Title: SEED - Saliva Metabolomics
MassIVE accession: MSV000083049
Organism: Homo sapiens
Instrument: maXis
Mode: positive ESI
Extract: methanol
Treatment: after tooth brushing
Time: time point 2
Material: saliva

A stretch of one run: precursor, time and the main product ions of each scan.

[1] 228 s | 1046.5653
| m/z | rel. int. |
|---|---|
| 438.2348 | 23 |
| 535.2869 | 50 |
| 536.2905 | 16 |
| 609.3391 | 13 |
| 632.3392 | 41 |
| 633.3411 | 15 |
| 729.3915 | 100 |
| 730.3945 | 40 |
| 876.4587 | 13 |
| 1046.5656 | 80 |

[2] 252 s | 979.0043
| m/z | rel. int. |
|---|---|
| 136.0754 | 100 |
| 248.0875 | 76 |
| 279.0955 | 46 |
| 376.1875 | 60 |
| 411.1492 | 56 |
| 473.2411 | 90 |
| 570.2942 | 55 |
| 667.3427 | 69 |
| 861.4521 | 78 |
| 862.4517 | 48 |

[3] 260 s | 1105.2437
| m/z | rel. int. |
|---|---|
| 279.1346 | 34 |
| 376.1878 | 87 |
| 473.2394 | 100 |
| 474.2433 | 30 |
| 570.2919 | 61 |
| 571.2968 | 20 |
| 667.3430 | 66 |
| 668.3466 | 22 |
| 861.4514 | 65 |
| 862.4549 | 25 |

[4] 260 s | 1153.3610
| m/z | rel. int. |
|---|---|
| 279.1345 | 100 |
| 280.1361 | 15 |
| 544.2769 | 10 |
| 835.4368 | 10 |
| 836.4355 | 7 |
| 885.9739 | 6 |
| 982.5199 | 7 |
| 1079.5762 | 8 |
| 1080.0778 | 15 |
| 1080.5811 | 8 |

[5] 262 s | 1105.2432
| m/z | rel. int. |
|---|---|
| 279.1388 | 27 |
| 376.1879 | 100 |
| 473.2404 | 74 |
| 474.2442 | 20 |
| 570.2932 | 47 |
| 571.2936 | 15 |
| 667.3458 | 51 |
| 818.0924 | 15 |
| 861.4500 | 53 |
| 1105.2489 | 16 |

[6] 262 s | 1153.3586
| m/z | rel. int. |
|---|---|
| 279.1341 | 100 |
| 280.1369 | 18 |
| 544.2735 | 11 |
| 835.4354 | 10 |
| 836.4324 | 9 |
| 875.4686 | 7 |
| 982.5189 | 10 |
| 1079.5760 | 10 |
| 1080.0747 | 14 |
| 1080.5765 | 11 |

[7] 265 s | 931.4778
| m/z | rel. int. |
|---|---|
| 155.0817 | 32 |
| 173.0931 | 100 |
| 230.1144 | 53 |
| 302.1506 | 45 |
| 684.3395 | 52 |
| 696.3705 | 79 |
| 697.3743 | 33 |
| 843.4386 | 32 |
| 878.4476 | 54 |
| 900.4582 | 37 |

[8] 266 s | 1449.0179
| m/z | rel. int. |
|---|---|
| 438.2358 | 22 |
| 535.2882 | 40 |
| 536.2905 | 11 |
| 614.3299 | 14 |
| 632.3409 | 27 |
| 633.3434 | 10 |
| 729.3931 | 100 |
| 730.3959 | 41 |
| 731.3987 | 10 |
| 876.4609 | 11 |

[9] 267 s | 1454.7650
| m/z | rel. int. |
|---|---|
| 438.2357 | 21 |
| 535.2883 | 40 |
| 536.2905 | 12 |
| 614.3291 | 14 |
| 632.3402 | 27 |
| 729.3929 | 100 |
| 730.3957 | 45 |
| 731.4000 | 12 |
| 876.4609 | 12 |
| 1454.7639 | 43 |

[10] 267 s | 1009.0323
| m/z | rel. int. |
|---|---|
| 195.1141 | 21 |
| 279.1343 | 100 |
| 280.1378 | 20 |
| 302.1501 | 28 |
| 575.2959 | 17 |
| 702.3641 | 16 |
| 850.4425 | 25 |
| 940.5079 | 17 |
| 941.0151 | 18 |
| 982.5242 | 14 |

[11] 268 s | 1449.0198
| m/z | rel. int. |
|---|---|
| 438.2359 | 24 |
| 535.2886 | 41 |
| 536.2916 | 12 |
| 614.3297 | 15 |
| 632.3413 | 28 |
| 633.3442 | 10 |
| 729.3935 | 100 |
| 730.3966 | 42 |
| 731.3992 | 11 |
| 876.4623 | 12 |

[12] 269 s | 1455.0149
| m/z | rel. int. |
|---|---|
| 438.2356 | 22 |
| 535.2882 | 38 |
| 536.2911 | 11 |
| 614.3309 | 15 |
| 632.3412 | 26 |
| 729.3931 | 100 |
| 730.3966 | 44 |
| 731.3990 | 12 |
| 876.4614 | 11 |
| 1455.0168 | 35 |

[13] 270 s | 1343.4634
| m/z | rel. int. |
|---|---|
| 438.2353 | 33 |
| 535.2889 | 46 |
| 536.2916 | 14 |
| 614.3296 | 17 |
| 632.3409 | 28 |
| 729.3929 | 100 |
| 730.3962 | 38 |
| 1015.5377 | 19 |
| 1016.0376 | 23 |
| 1016.5427 | 17 |

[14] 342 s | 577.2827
| m/z | rel. int. |
|---|---|
| 120.9570 | 2 |
| 122.9527 | 2 |
| 142.9393 | 20 |
| 289.1478 | 2 |
| 311.1275 | 100 |
| 312.1316 | 16 |
| 313.1250 | 5 |
| 329.1387 | 4 |
| 330.1404 | 1 |

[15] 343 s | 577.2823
| m/z | rel. int. |
|---|---|
| 120.9568 | 1 |
| 122.9531 | 1 |
| 142.9388 | 24 |
| 160.9494 | 1 |
| 289.1484 | 2 |
| 291.1403 | 1 |
| 311.1273 | 100 |
| 312.1305 | 19 |
| 313.1260 | 6 |
| 329.1376 | 4 |

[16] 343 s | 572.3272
| m/z | rel. int. |
|---|---|
| 120.9567 | 56 |
| 136.9200 | 3 |
| 142.9384 | 21 |
| 289.1454 | 100 |
| 290.1481 | 13 |
| 291.1432 | 4 |
| 306.1739 | 2 |
| 307.1586 | 5 |
| 311.1271 | 82 |
| 329.1403 | 4 |

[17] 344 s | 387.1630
| m/z | rel. int. |
|---|---|
| 136.9222 | 100 |
| 154.9325 | 72 |
| 172.9432 | 44 |
| 190.9549 | 21 |
| 305.1106 | 22 |
| 306.1117 | 6 |
| 323.1217 | 27 |
| 341.1312 | 29 |
| 342.1352 | 7 |
| 359.1418 | 9 |

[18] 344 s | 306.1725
| m/z | rel. int. |
|---|---|
| 136.9219 | 100 |
| 154.9325 | 56 |
| 156.9292 | 8 |
| 172.9442 | 44 |
| 190.9559 | 16 |
| 225.1529 | 7 |
| 243.1612 | 7 |
| 259.1604 | 4 |
| 261.1719 | 6 |

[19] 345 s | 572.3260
| m/z | rel. int. |
|---|---|
| 120.9566 | 59 |
| 122.9541 | 6 |
| 142.9384 | 17 |
| 289.1452 | 100 |
| 290.1467 | 17 |
| 291.1428 | 6 |
| 307.1539 | 5 |
| 311.1274 | 89 |
| 329.1365 | 4 |
| 341.1282 | 2 |

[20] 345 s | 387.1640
| m/z | rel. int. |
|---|---|
| 136.9215 | 100 |
| 154.9326 | 65 |
| 172.9431 | 42 |
| 175.0159 | 27 |
| 190.9544 | 21 |
| 305.1110 | 18 |
| 323.1210 | 21 |
| 331.1308 | 17 |
| 341.1306 | 31 |
| 359.1449 | 7 |

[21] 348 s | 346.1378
| m/z | rel. int. |
|---|---|
| 136.9219 | 100 |
| 154.9324 | 75 |
| 172.9436 | 26 |
| 190.9538 | 22 |
| 240.2333 | 9 |
| 241.2363 | 7 |
| 243.1659 | 5 |
| 305.1107 | 6 |
| 323.1208 | 11 |
| 341.1338 | 7 |

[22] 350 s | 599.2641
| m/z | rel. int. |
|---|---|
| 119.0864 | 2 |
| 142.9386 | 25 |
| 144.9336 | 2 |
| 164.9209 | 2 |
| 311.1265 | 100 |
| 312.1305 | 22 |
| 313.1257 | 16 |
| 314.1237 | 2 |
| 329.1357 | 3 |
| 599.2652 | 8 |

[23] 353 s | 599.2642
| m/z | rel. int. |
|---|---|
| 142.9387 | 18 |
| 144.9324 | 2 |
| 164.9197 | 1 |
| 311.1272 | 100 |
| 312.1297 | 20 |
| 313.1276 | 11 |
| 314.1278 | 3 |
| 329.1382 | 4 |
| 431.0768 | 1 |
| 599.2631 | 7 |

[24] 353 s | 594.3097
| m/z | rel. int. |
|---|---|
| 142.9393 | 16 |
| 274.8834 | 2 |
| 289.1435 | 1 |
| 292.8939 | 1 |
| 311.1272 | 100 |
| 312.1311 | 14 |
| 313.1257 | 5 |
| 314.1234 | 1 |
| 329.1385 | 5 |
| 443.0684 | 1 |

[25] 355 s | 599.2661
| m/z | rel. int. |
|---|---|
| 142.9387 | 19 |
| 164.9203 | 2 |
| 268.2626 | 2 |
| 311.1270 | 100 |
| 312.1314 | 18 |
| 313.1264 | 9 |
| 314.1275 | 3 |
| 329.1368 | 5 |
| 599.2682 | 9 |

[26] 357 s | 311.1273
| m/z | rel. int. |
|---|---|
| 86.0956 | 2 |
| 100.1122 | 5 |
| 117.1387 | 3 |
| 142.9391 | 20 |
| 166.1599 | 5 |
| 211.2086 | 3 |
| 268.2643 | 100 |
| 269.2673 | 11 |
| 293.2605 | 3 |
| 311.1263 | 8 |

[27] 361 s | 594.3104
| m/z | rel. int. |
|---|---|
| 142.9388 | 22 |
| 311.1278 | 100 |
| 312.1302 | 15 |
| 313.1241 | 5 |
| 329.1367 | 5 |
| 330.1453 | 1 |
| 425.0603 | 1 |
| 443.0708 | 1 |

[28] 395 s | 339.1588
| m/z | rel. int. |
|---|---|
| 86.0972 | 3 |
| 109.1018 | 3 |
| 142.9385 | 74 |
| 144.9341 | 3 |
| 240.2295 | 3 |
| 262.2513 | 12 |
| 263.2557 | 4 |
| 296.2962 | 100 |
| 297.2975 | 8 |
| 339.1605 | 29 |

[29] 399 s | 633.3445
| m/z | rel. int. |
|---|---|
| 142.9391 | 18 |
| 144.9374 | 1 |
| 317.1754 | 1 |
| 339.1583 | 100 |
| 340.1615 | 20 |
| 341.1570 | 6 |
| 357.1692 | 5 |

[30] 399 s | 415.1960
| m/z | rel. int. |
|---|---|
| 136.9219 | 100 |
| 154.9320 | 77 |
| 172.9431 | 50 |
| 190.9542 | 20 |
| 296.2939 | 6 |
| 333.1425 | 25 |
| 351.1531 | 25 |
| 369.1621 | 49 |
| 370.1676 | 8 |
| 387.1740 | 12 |

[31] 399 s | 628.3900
| m/z | rel. int. |
|---|---|
| 120.9570 | 34 |
| 138.9683 | 4 |
| 142.9375 | 15 |
| 317.1761 | 53 |
| 318.1786 | 14 |
| 319.1715 | 5 |
| 335.1889 | 4 |
| 339.1587 | 100 |
| 340.1639 | 2 |
| 357.1672 | 5 |

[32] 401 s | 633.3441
| m/z | rel. int. |
|---|---|
| 142.9385 | 21 |
| 317.1753 | 1 |
| 318.1816 | 1 |
| 319.1779 | 1 |
| 339.1583 | 100 |
| 340.1607 | 16 |
| 341.1581 | 4 |
| 342.1622 | 1 |
| 357.1690 | 4 |

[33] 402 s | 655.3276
| m/z | rel. int. |
|---|---|
| 142.9391 | 15 |
| 144.9348 | 2 |
| 160.9496 | 1 |
| 339.1582 | 100 |
| 340.1615 | 20 |
| 341.1562 | 11 |
| 342.1632 | 1 |
| 357.1691 | 3 |
| 655.3264 | 11 |

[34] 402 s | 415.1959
| m/z | rel. int. |
|---|---|
| 136.9214 | 100 |
| 138.9167 | 8 |
| 154.9329 | 80 |
| 172.9429 | 44 |
| 190.9541 | 25 |
| 289.2052 | 7 |
| 333.1417 | 24 |
| 351.1507 | 22 |
| 369.1626 | 43 |
| 387.1746 | 10 |

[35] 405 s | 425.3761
| m/z | rel. int. |
|---|---|
| 109.1027 | 5 |
| 131.0019 | 19 |
| 136.9217 | 9 |
| 149.0106 | 12 |
| 210.9582 | 4 |
| 228.9685 | 14 |
| 246.9803 | 14 |
| 322.3121 | 100 |
| 323.3146 | 25 |
| 324.3313 | 6 |

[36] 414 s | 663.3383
| m/z | rel. int. |
|---|---|
| 133.0841 | 3 |
| 543.3855 | 3 |
| 563.4053 | 2 |
| 661.4431 | 5 |
| 663.3372 | 100 |

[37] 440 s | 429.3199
| m/z | rel. int. |
|---|---|
| 85.0279 | 1 |
| 142.9393 | 2 |
| 311.2956 | 7 |
| 312.2969 | 2 |
| 324.3275 | 59 |
| 325.3303 | 14 |
| 326.3307 | 1 |
| 337.2043 | 1 |
| 427.2112 | 5 |
| 429.3199 | 100 |

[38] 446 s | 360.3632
| m/z | rel. int. |
|---|---|
| 91.0534 | 66 |
| 92.0570 | 5 |
| 268.3005 | 100 |
| 269.3046 | 23 |
| 360.3628 | 92 |

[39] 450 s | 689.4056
| m/z | rel. int. |
|---|---|
| 142.9389 | 14 |
| 144.9386 | 2 |
| 184.0740 | 2 |
| 345.2009 | 2 |
| 367.1899 | 100 |
| 368.1937 | 23 |
| 369.1879 | 5 |
| 385.2102 | 2 |
| 552.5131 | 1 |
| 552.5493 | 1 |

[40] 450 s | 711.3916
| m/z | rel. int. |
|---|---|
| 142.9385 | 12 |
| 164.9212 | 2 |
| 282.2808 | 1 |
| 367.1901 | 100 |
| 368.1927 | 23 |
| 369.1894 | 10 |
| 370.1888 | 2 |
| 385.1971 | 4 |
| 708.4944 | 3 |
| 711.3880 | 14 |

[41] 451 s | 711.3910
| m/z | rel. int. |
|---|---|
| 142.9388 | 13 |
| 367.1894 | 100 |
| 368.1931 | 22 |
| 369.1895 | 8 |
| 370.1886 | 1 |
| 385.2007 | 3 |
| 707.4960 | 1 |
| 708.4959 | 2 |
| 711.3881 | 12 |

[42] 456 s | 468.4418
| m/z | rel. int. |
|---|---|
| 85.0647 | 4 |
| 102.0924 | 15 |
| 123.1177 | 5 |
| 311.2953 | 62 |
| 312.2986 | 14 |
| 328.3208 | 10 |
| 368.3543 | 100 |
| 369.3572 | 28 |
| 370.3635 | 4 |
| 468.4414 | 53 |

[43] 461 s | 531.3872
| m/z | rel. int. |
|---|---|
| 375.1717 | 9 |
| 531.3873 | 100 |

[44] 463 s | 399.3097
| m/z | rel. int. |
|---|---|
| 154.9424 | 3 |
| 184.0744 | 11 |
| 213.9577 | 3 |
| 256.0031 | 4 |
| 296.2982 | 15 |
| 311.2931 | 5 |
| 352.3573 | 4 |
| 399.3105 | 100 |

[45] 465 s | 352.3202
| m/z | rel. int. |
|---|---|
| 86.0964 | 6 |
| 95.0839 | 6 |
| 99.0628 | 7 |
| 124.9995 | 10 |
| 184.0736 | 100 |
| 230.1418 | 13 |
| 264.2697 | 53 |
| 265.2746 | 6 |
| 292.3003 | 22 |
| 293.3025 | 10 |

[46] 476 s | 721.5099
| m/z | rel. int. |
|---|---|
| 146.9839 | 4 |
| 164.0099 | 9 |
| 184.0774 | 7 |
| 282.2802 | 10 |
| 339.2910 | 8 |
| 542.4948 | 18 |
| 666.4856 | 13 |
| 667.4884 | 6 |
| 679.4718 | 7 |
| 721.5117 | 100 |

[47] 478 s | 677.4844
| m/z | rel. int. |
|---|---|
| 184.0743 | 30 |
| 677.4869 | 100 |

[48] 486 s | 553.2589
| m/z | rel. int. |
|---|---|
| 119.0859 | 1 |
| 419.1840 | 4 |
| 420.1852 | 2 |
| 550.6312 | 13 |
| 551.3552 | 1 |
| 551.6351 | 4 |
| 553.2593 | 100 |

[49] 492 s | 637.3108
| m/z | rel. int. |
|---|---|
| 147.1178 | 7 |
| 337.0279 | 32 |
| 393.0900 | 33 |
| 394.0934 | 6 |
| 469.1209 | 7 |
| 525.1838 | 38 |
| 526.1888 | 12 |
| 581.2474 | 100 |
| 582.2510 | 34 |
| 637.3108 | 30 |

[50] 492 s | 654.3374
| m/z | rel. int. |
|---|---|
| 337.0284 | 13 |
| 393.0883 | 21 |
| 525.1833 | 28 |
| 526.1888 | 11 |
| 581.2483 | 100 |
| 582.2501 | 39 |
| 583.2541 | 4 |
| 637.3097 | 64 |
| 638.3112 | 28 |
| 639.3164 | 5 |

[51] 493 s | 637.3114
| m/z | rel. int. |
|---|---|
| 147.1204 | 16 |
| 337.0269 | 40 |
| 393.0901 | 46 |
| 394.0940 | 10 |
| 469.1200 | 8 |
| 525.1862 | 43 |
| 526.1893 | 12 |
| 581.2491 | 100 |
| 582.2506 | 31 |
| 637.3116 | 23 |

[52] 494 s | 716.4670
| m/z | rel. int. |
|---|---|
| 89.0605 | 5 |
| 133.0872 | 8 |
| 144.0792 | 4 |
| 166.0917 | 4 |
| 177.1147 | 5 |
| 184.0757 | 10 |
| 282.2830 | 9 |
| 289.1654 | 4 |
| 339.2931 | 5 |
| 716.4659 | 100 |

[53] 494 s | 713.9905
| m/z | rel. int. |
|---|---|
| 89.0603 | 33 |
| 133.0881 | 64 |
| 177.1142 | 22 |
| 184.0748 | 50 |
| 221.1423 | 19 |
| 282.2838 | 100 |
| 283.2701 | 36 |
| 333.1891 | 19 |
| 339.2920 | 27 |
| 575.5338 | 20 |

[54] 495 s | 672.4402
| m/z | rel. int. |
|---|---|
| 89.0603 | 3 |
| 133.0873 | 6 |
| 144.0775 | 4 |
| 166.0923 | 3 |
| 168.0678 | 1 |
| 177.1158 | 3 |
| 188.1054 | 2 |
| 264.2691 | 1 |
| 289.1647 | 2 |
| 672.4397 | 100 |

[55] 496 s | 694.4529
| m/z | rel. int. |
|---|---|
| 89.0610 | 7 |
| 133.0892 | 6 |
| 166.0909 | 5 |
| 177.1154 | 7 |
| 184.0749 | 24 |
| 221.1376 | 4 |
| 551.5084 | 5 |
| 691.5021 | 87 |
| 692.5051 | 58 |
| 694.4543 | 100 |

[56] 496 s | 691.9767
| m/z | rel. int. |
|---|---|
| 97.1029 | 16 |
| 125.0033 | 13 |
| 133.0881 | 39 |
| 166.0947 | 17 |
| 184.0757 | 100 |
| 282.2850 | 28 |
| 551.5094 | 20 |
| 552.5195 | 13 |
| 629.4426 | 15 |
| 629.4947 | 13 |

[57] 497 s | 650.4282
| m/z | rel. int. |
|---|---|
| 89.0599 | 4 |
| 133.0876 | 7 |
| 144.0780 | 3 |
| 166.0911 | 2 |
| 177.1144 | 3 |
| 221.1392 | 1 |
| 333.1867 | 1 |
| 647.4774 | 14 |
| 648.4811 | 5 |
| 650.4265 | 100 |

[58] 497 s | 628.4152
| m/z | rel. int. |
|---|---|
| 89.0610 | 2 |
| 133.0872 | 4 |
| 144.0779 | 4 |
| 166.0928 | 3 |
| 177.1145 | 3 |
| 188.1053 | 2 |
| 221.1407 | 2 |
| 289.1607 | 1 |
| 613.3460 | 1 |
| 628.4136 | 100 |

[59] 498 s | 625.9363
| m/z | rel. int. |
|---|---|
| 133.0872 | 14 |
| 144.0787 | 5 |
| 177.1147 | 8 |
| 393.9768 | 5 |
| 540.0083 | 6 |
| 541.0118 | 11 |
| 613.3456 | 4 |
| 622.0352 | 25 |
| 623.0378 | 100 |
| 624.0380 | 18 |

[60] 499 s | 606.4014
| m/z | rel. int. |
|---|---|
| 89.0610 | 3 |
| 133.0880 | 4 |
| 144.0776 | 3 |
| 166.0907 | 2 |
| 177.1130 | 2 |
| 184.0771 | 1 |
| 188.1045 | 2 |
| 603.4514 | 32 |
| 604.4562 | 14 |
| 606.4011 | 100 |

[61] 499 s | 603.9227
| m/z | rel. int. |
|---|---|
| 87.0455 | 15 |
| 89.0601 | 57 |
| 133.0872 | 100 |
| 144.0777 | 21 |
| 166.0910 | 39 |
| 177.1160 | 48 |
| 188.1032 | 19 |
| 210.1174 | 15 |
| 221.1407 | 19 |
| 289.1708 | 19 |

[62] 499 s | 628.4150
| m/z | rel. int. |
|---|---|
| 133.0863 | 5 |
| 140.0720 | 5 |
| 183.1745 | 5 |
| 301.2164 | 8 |
| 383.3209 | 9 |
| 395.2245 | 7 |
| 411.3517 | 8 |
| 433.3354 | 4 |
| 467.4125 | 6 |
| 628.4122 | 100 |

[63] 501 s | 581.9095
| m/z | rel. int. |
|---|---|
| 89.0602 | 72 |
| 133.0876 | 100 |
| 177.1166 | 78 |
| 465.2429 | 32 |
| 466.2523 | 29 |
| 558.0271 | 40 |
| 565.3889 | 73 |

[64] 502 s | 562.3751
| m/z | rel. int. |
|---|---|
| 133.0873 | 4 |
| 175.1536 | 2 |
| 369.3527 | 2 |
| 559.1378 | 44 |
| 559.4259 | 26 |
| 559.5330 | 3 |
| 560.1380 | 48 |
| 560.4265 | 12 |
| 560.5206 | 5 |
| 562.3752 | 100 |

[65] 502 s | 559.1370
| m/z | rel. int. |
|---|---|
| 89.0604 | 5 |
| 133.0872 | 10 |
| 166.0926 | 4 |
| 177.1141 | 5 |
| 223.0653 | 9 |
| 225.0436 | 6 |
| 226.0460 | 4 |
| 299.0719 | 4 |
| 357.0696 | 10 |
| 559.1349 | 100 |

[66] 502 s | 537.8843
| m/z | rel. int. |
|---|---|
| 73.0470 | 29 |
| 89.0598 | 59 |
| 133.0875 | 100 |
| 177.1149 | 75 |
| 223.0678 | 35 |
| 225.0449 | 33 |
| 267.0029 | 48 |
| 285.0112 | 55 |
| 355.0735 | 85 |
| 356.0729 | 34 |

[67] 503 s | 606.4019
| m/z | rel. int. |
|---|---|
| 89.0609 | 2 |
| 133.0884 | 6 |
| 144.0787 | 4 |
| 166.0912 | 3 |
| 177.1131 | 2 |
| 333.1966 | 5 |
| 377.2205 | 3 |
| 603.4604 | 4 |
| 604.4580 | 3 |
| 606.4011 | 100 |

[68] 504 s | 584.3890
| m/z | rel. int. |
|---|---|
| 83.0859 | 2 |
| 89.0565 | 1 |
| 122.0670 | 2 |
| 133.0872 | 3 |
| 142.9405 | 2 |
| 144.0783 | 5 |
| 166.0902 | 1 |
| 184.0759 | 2 |
| 584.3877 | 100 |

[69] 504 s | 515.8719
| m/z | rel. int. |
|---|---|
| 133.0866 | 70 |
| 144.0777 | 37 |
| 177.1143 | 100 |
| 481.2668 | 55 |

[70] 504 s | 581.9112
| m/z | rel. int. |
|---|---|
| 133.0873 | 99 |
| 177.1145 | 100 |
| 465.2402 | 67 |
| 579.3599 | 54 |

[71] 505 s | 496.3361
| m/z | rel. int. |
|---|---|
| 80.9501 | 5 |
| 89.0609 | 6 |
| 133.0915 | 5 |
| 144.0785 | 4 |
| 177.1152 | 6 |
| 186.9475 | 4 |
| 289.1659 | 4 |
| 381.3053 | 4 |
| 481.2660 | 5 |
| 496.3362 | 100 |

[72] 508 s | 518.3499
| m/z | rel. int. |
|---|---|
| 85.1061 | 5 |
| 133.0876 | 11 |
| 145.1042 | 4 |
| 421.2386 | 4 |
| 461.3652 | 4 |
| 515.3777 | 7 |
| 516.3751 | 5 |
| 518.3502 | 100 |

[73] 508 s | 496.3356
| m/z | rel. int. |
|---|---|
| 80.9497 | 3 |
| 89.0603 | 4 |
| 133.0877 | 6 |
| 144.0804 | 3 |
| 177.1171 | 4 |
| 184.0734 | 4 |
| 378.2310 | 3 |
| 493.3275 | 3 |
| 496.3357 | 100 |

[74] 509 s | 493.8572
| m/z | rel. int. |
|---|---|
| 133.0905 | 100 |
| 491.3158 | 100 |
| 491.4211 | 95 |

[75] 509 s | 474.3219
| m/z | rel. int. |
|---|---|
| 98.9854 | 4 |
| 133.0889 | 7 |
| 184.0772 | 6 |
| 184.8893 | 6 |
| 471.3779 | 7 |
| 474.3221 | 100 |

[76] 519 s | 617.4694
| m/z | rel. int. |
|---|---|
| 373.9738 | 8 |
| 393.9771 | 25 |
| 413.9826 | 17 |
| 455.9949 | 18 |
| 476.0024 | 19 |
| 477.9963 | 37 |
| 540.0133 | 78 |
| 558.0259 | 30 |
| 615.4642 | 8 |
| 617.4713 | 100 |

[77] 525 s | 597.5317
| m/z | rel. int. |
|---|---|
| 115.0883 | 100 |
| 116.0724 | 12 |
| 209.1934 | 14 |
| 305.2632 | 20 |
| 323.2754 | 56 |
| 324.2649 | 22 |
| 341.2852 | 41 |
| 342.2886 | 12 |
| 359.2964 | 16 |
| 597.5306 | 40 |

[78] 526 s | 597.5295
| m/z | rel. int. |
|---|---|
| 115.0882 | 100 |
| 116.0727 | 13 |
| 209.1940 | 16 |
| 305.2647 | 15 |
| 323.2760 | 48 |
| 324.2615 | 30 |
| 341.2863 | 38 |
| 359.2974 | 11 |
| 371.3323 | 12 |
| 597.5286 | 34 |

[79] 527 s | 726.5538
| m/z | rel. int. |
|---|---|
| 184.0767 | 52 |
| 279.2744 | 12 |
| 337.2793 | 60 |
| 338.2803 | 13 |
| 339.2993 | 11 |
| 363.2960 | 100 |
| 364.2666 | 21 |
| 364.2979 | 32 |
| 390.2828 | 17 |
| 585.5359 | 13 |

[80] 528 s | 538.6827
| m/z | rel. int. |
|---|---|
| 89.0614 | 18 |
| 133.0906 | 10 |
| 166.0956 | 12 |
| 184.8907 | 30 |
| 282.2858 | 23 |
| 299.3057 | 13 |
| 538.6852 | 100 |

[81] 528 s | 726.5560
| m/z | rel. int. |
|---|---|
| 184.0771 | 40 |
| 266.2892 | 10 |
| 279.2741 | 10 |
| 337.2794 | 35 |
| 339.2947 | 10 |
| 363.2961 | 100 |
| 364.2702 | 19 |
| 364.3008 | 25 |
| 390.2861 | 11 |
| 585.5311 | 12 |

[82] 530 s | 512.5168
| m/z | rel. int. |
|---|---|
| 228.2382 | 8 |
| 242.8514 | 6 |
| 256.2692 | 100 |
| 257.2745 | 9 |
| 274.2826 | 14 |
| 283.2696 | 90 |
| 284.2741 | 13 |
| 311.2954 | 6 |
| 509.6650 | 8 |
| 512.5132 | 79 |

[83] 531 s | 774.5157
| m/z | rel. int. |
|---|---|
| 144.0809 | 12 |
| 164.0127 | 5 |
| 184.0783 | 100 |
| 186.0841 | 5 |
| 631.5730 | 6 |
| 633.5101 | 7 |
| 731.5110 | 5 |
| 771.5029 | 6 |
| 772.5379 | 8 |
| 774.5209 | 73 |

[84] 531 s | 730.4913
| m/z | rel. int. |
|---|---|
| 89.0623 | 3 |
| 144.0806 | 3 |
| 184.0770 | 18 |
| 363.2961 | 4 |
| 364.3017 | 5 |
| 544.5171 | 4 |
| 668.5143 | 5 |
| 669.5165 | 3 |
| 727.5850 | 4 |
| 730.4902 | 100 |

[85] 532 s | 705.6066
| m/z | rel. int. |
|---|---|
| 125.0028 | 2 |
| 133.0876 | 2 |
| 166.0948 | 1 |
| 177.1153 | 1 |
| 184.0771 | 100 |
| 185.0812 | 7 |
| 561.5370 | 2 |
| 703.5118 | 1 |
| 705.6071 | 2 |

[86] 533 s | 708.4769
| m/z | rel. int. |
|---|---|
| 86.0978 | 2 |
| 89.0617 | 1 |
| 125.0019 | 3 |
| 133.0894 | 1 |
| 144.0802 | 1 |
| 177.1159 | 1 |
| 184.0771 | 100 |
| 185.0809 | 7 |
| 705.6012 | 2 |
| 708.4758 | 38 |

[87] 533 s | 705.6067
| m/z | rel. int. |
|---|---|
| 86.0975 | 1 |
| 125.0013 | 2 |
| 133.0886 | 1 |
| 184.0771 | 100 |
| 185.0796 | 7 |
| 561.5336 | 2 |
| 705.6024 | 2 |

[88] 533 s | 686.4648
| m/z | rel. int. |
|---|---|
| 133.0885 | 3 |
| 144.0784 | 1 |
| 177.1151 | 3 |
| 184.0774 | 6 |
| 210.1201 | 1 |
| 282.2871 | 1 |
| 325.2834 | 2 |
| 339.2950 | 2 |
| 510.5008 | 2 |
| 686.4634 | 100 |

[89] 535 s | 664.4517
| m/z | rel. int. |
|---|---|
| 89.0608 | 2 |
| 133.0889 | 4 |
| 144.0799 | 1 |
| 177.1150 | 1 |
| 184.0781 | 3 |
| 522.4959 | 1 |
| 523.4874 | 2 |
| 524.5162 | 1 |
| 661.5477 | 1 |
| 664.4501 | 100 |

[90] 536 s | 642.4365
| m/z | rel. int. |
|---|---|
| 89.0634 | 1 |
| 133.0884 | 3 |
| 166.0940 | 2 |
| 177.1162 | 2 |
| 188.1067 | 1 |
| 221.1412 | 1 |
| 333.1973 | 1 |
| 377.2254 | 1 |
| 639.4743 | 1 |
| 642.4366 | 100 |

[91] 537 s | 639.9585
| m/z | rel. int. |
|---|---|
| 89.0619 | 84 |
| 133.0882 | 100 |
| 144.0838 | 72 |
| 166.0947 | 68 |
| 188.1069 | 49 |
| 204.0905 | 46 |
| 333.1917 | 47 |
| 366.1491 | 43 |
| 377.2230 | 42 |
| 637.1591 | 49 |

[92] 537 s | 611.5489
| m/z | rel. int. |
|---|---|
| 115.0886 | 100 |
| 116.0734 | 20 |
| 138.0570 | 22 |
| 237.2273 | 17 |
| 264.2764 | 33 |
| 333.2974 | 14 |
| 351.3088 | 58 |
| 352.2975 | 30 |
| 369.3184 | 47 |
| 611.5464 | 53 |

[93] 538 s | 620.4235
| m/z | rel. int. |
|---|---|
| 331.9610 | 4 |
| 393.9785 | 6 |
| 455.9971 | 7 |
| 476.0040 | 7 |
| 477.9996 | 14 |
| 540.0180 | 28 |
| 541.0170 | 4 |
| 558.0284 | 11 |
| 617.4869 | 5 |
| 620.4233 | 100 |

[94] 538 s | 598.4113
| m/z | rel. int. |
|---|---|
| 89.0614 | 2 |
| 133.0905 | 3 |
| 144.0826 | 1 |
| 166.0943 | 1 |
| 177.1162 | 2 |
| 210.1235 | 1 |
| 221.1470 | 1 |
| 421.2494 | 1 |
| 569.3223 | 1 |
| 598.4095 | 100 |

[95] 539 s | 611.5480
| m/z | rel. int. |
|---|---|
| 115.0882 | 100 |
| 138.0578 | 11 |
| 237.2260 | 12 |
| 351.3089 | 44 |
| 352.2957 | 25 |
| 369.3170 | 37 |
| 387.3328 | 13 |
| 576.4021 | 12 |
| 576.8895 | 13 |
| 611.5480 | 28 |

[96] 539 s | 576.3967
| m/z | rel. int. |
|---|---|
| 89.0616 | 2 |
| 133.0889 | 2 |
| 144.0813 | 2 |
| 177.1166 | 2 |
| 221.1416 | 1 |
| 333.1951 | 1 |
| 377.2226 | 1 |
| 569.3271 | 1 |
| 573.4516 | 1 |
| 576.3956 | 100 |

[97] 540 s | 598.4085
| m/z | rel. int. |
|---|---|
| 89.0632 | 2 |
| 123.1206 | 2 |
| 133.0905 | 2 |
| 135.1169 | 2 |
| 177.1173 | 2 |
| 184.8929 | 2 |
| 323.2685 | 2 |
| 541.5148 | 2 |
| 559.4924 | 2 |
| 598.4083 | 100 |

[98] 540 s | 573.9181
| m/z | rel. int. |
|---|---|
| 89.0619 | 100 |
| 133.0877 | 98 |
| 144.0787 | 81 |
| 166.0932 | 50 |
| 177.1158 | 99 |
| 188.1048 | 40 |
| 377.2287 | 68 |
| 525.2974 | 56 |
| 571.4481 | 49 |
| 571.4872 | 49 |

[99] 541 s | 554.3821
| m/z | rel. int. |
|---|---|
| 89.0614 | 2 |
| 133.0902 | 3 |
| 144.0800 | 1 |
| 177.1181 | 1 |
| 221.1425 | 1 |
| 377.2246 | 1 |
| 550.6402 | 1 |
| 551.6438 | 10 |
| 552.6436 | 3 |
| 554.3817 | 100 |

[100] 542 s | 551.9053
| m/z | rel. int. |
|---|---|
| 85.1049 | 19 |
| 89.0610 | 49 |
| 133.0891 | 100 |
| 144.0809 | 36 |
| 155.1027 | 24 |
| 177.1156 | 31 |
| 184.8912 | 30 |
| 298.3528 | 35 |
| 355.0690 | 24 |
| 377.2216 | 30 |
